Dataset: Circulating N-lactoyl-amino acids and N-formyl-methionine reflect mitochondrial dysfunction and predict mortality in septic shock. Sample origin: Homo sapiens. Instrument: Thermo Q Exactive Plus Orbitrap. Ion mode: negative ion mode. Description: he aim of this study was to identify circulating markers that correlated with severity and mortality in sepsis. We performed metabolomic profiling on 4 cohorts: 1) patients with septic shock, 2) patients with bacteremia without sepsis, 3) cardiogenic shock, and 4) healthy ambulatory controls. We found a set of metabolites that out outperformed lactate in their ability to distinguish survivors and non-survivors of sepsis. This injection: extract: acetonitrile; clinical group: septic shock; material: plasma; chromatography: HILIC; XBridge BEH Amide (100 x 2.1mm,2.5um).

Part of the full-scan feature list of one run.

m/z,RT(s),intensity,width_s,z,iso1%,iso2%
138.988,264,3.6e4,17,-,-,-
915.809,264,3.3e4,9,-,-,-
178.062,264,2.7e4,22,-,-,-
280.071,264,2.4e4,5,-,-,-
94.972,264,2.4e4,18,-,-,-
109.041,266,9.8e4,51,-,-,-
219.078,266,9.4e4,7,-,-,-
240.975,266,5.1e4,9,-,-,-
265.019,266,4.7e4,9,-,-,-
963.814,266,4.7e4,10,-,-,-
855.788,266,3.7e4,7,-,-,-
939.771,266,3.1e4,9,-,-,-
225.113,266,2.9e4,5,-,-,-
295.808,266,2.6e4,11,-,-,-
235.073,266,2.6e4,6,-,-,-
212.090,267,2.8e5,7,1,9,-
131.084,267,1.1e5,6,-,-,-
170.080,267,1.1e5,7,-,-,-
252.083,267,5.5e4,5,-,-,-
156.001,267,5.0e4,47,-,-,-
157.994,267,2.8e4,18,-,-,-
214.070,267,2.8e4,6,-,-,-
156.067,267,2.7e4,25,-,-,-
116.025,267,2.7e4,16,-,-,-
903.793,267,2.7e4,9,-,-,-
294.094,267,2.7e4,6,-,-,-
250.982,267,2.3e4,15,-,-,-
215.015,267,2.3e4,5,-,-,-
146.082,268,7.9e4,10,-,-,-
188.046,268,7.0e4,7,-,-,-
74.962,268,6.2e4,12,-,-,-
156.965,268,6.2e4,11,-,-,-
196.983,268,3.5e4,11,-,-,-
76.959,268,2.2e4,9,-,-,-
152.996,269,5.0e5,5,-,-,-
124.002,269,2.6e5,31,-,-,-
165.005,269,2.0e5,15,-,-,-
204.971,269,1.8e5,10,-,-,-
223.020,269,1.8e5,12,-,-,-
92.928,269,1.4e5,11,-,-,-
328.984,269,1.1e5,10,-,-,-
263.012,269,1.1e5,10,-,-,-
270.943,269,5.8e4,7,-,-,-
304.940,269,4.7e4,10,-,-,-
368.977,269,4.5e4,7,-,-,-
302.948,269,4.4e4,7,-,-,-
282.156,269,3.7e4,6,-,-,-
204.913,269,3.5e4,5,-,-,-
238.968,269,3.5e4,9,-,-,-
238.911,269,3.5e4,6,-,-,-
280.979,269,3.3e4,7,-,-,-
224.934,269,2.9e4,7,-,-,-
194.046,269,2.8e4,7,-,-,-
352.946,269,2.6e4,6,-,-,-
387.027,269,2.4e4,5,-,-,-
236.971,269,2.3e4,13,-,-,-
187.038,271,7.5e5,6,1,5,34
181.010,271,4.6e5,12,1,5,-
116.973,271,3.5e5,11,-,-,-
246.981,271,2.7e5,10,-,-,-
133.051,271,2.7e5,6,-,-,-
260.023,271,2.3e5,7,-,-,-
211.082,271,1.8e5,7,-,-,-
172.958,271,1.8e5,21,-,-,-
118.970,271,1.2e5,11,-,-,-
282.005,271,9.5e4,6,-,-,-
222.937,271,9.5e4,10,-,-,-
286.974,271,8.4e4,10,-,-,-
262.955,271,7.8e4,12,-,-,-
381.152,271,7.6e4,5,-,-,-
345.016,271,7.3e4,9,-,-,-
305.023,271,6.7e4,10,-,-,-
260.078,271,5.8e4,5,-,-,-
264.086,271,4.6e4,5,-,-,-
410.988,271,3.8e4,6,-,-,-
344.959,271,3.8e4,9,-,-,-
280.104,271,3.7e4,10,-,-,-
188.939,271,3.6e4,7,-,-,-
320.971,271,3.6e4,7,-,-,-
194.067,271,3.4e4,6,-,-,-
262.929,271,2.7e4,7,-,-,-
140.913,271,2.4e4,5,-,-,-
130.051,272,7.5e5,6,1,6,-
84.951,272,5.7e5,10,-,-,-
116.929,272,5.2e5,10,-,-,-
283.078,272,4.3e5,9,1,9,-
93.046,272,1.8e5,5,-,-,-
194.906,272,1.7e5,10,-,-,-
304.044,272,1.7e5,9,-,-,-
311.116,272,1.5e5,5,-,-,-
249.079,272,1.3e5,6,-,-,-
94.925,272,8.6e4,11,-,-,-
146.966,272,8.3e4,10,-,-,-
220.945,272,6.9e4,11,-,-,-
117.929,272,6.2e4,10,-,-,-
306.041,272,5.7e4,6,-,-,-
252.089,272,5.4e4,5,-,-,-
172.062,272,5.3e4,12,-,-,-
100.077,272,5.2e4,5,-,-,-
119.947,272,5.0e4,10,-,-,-
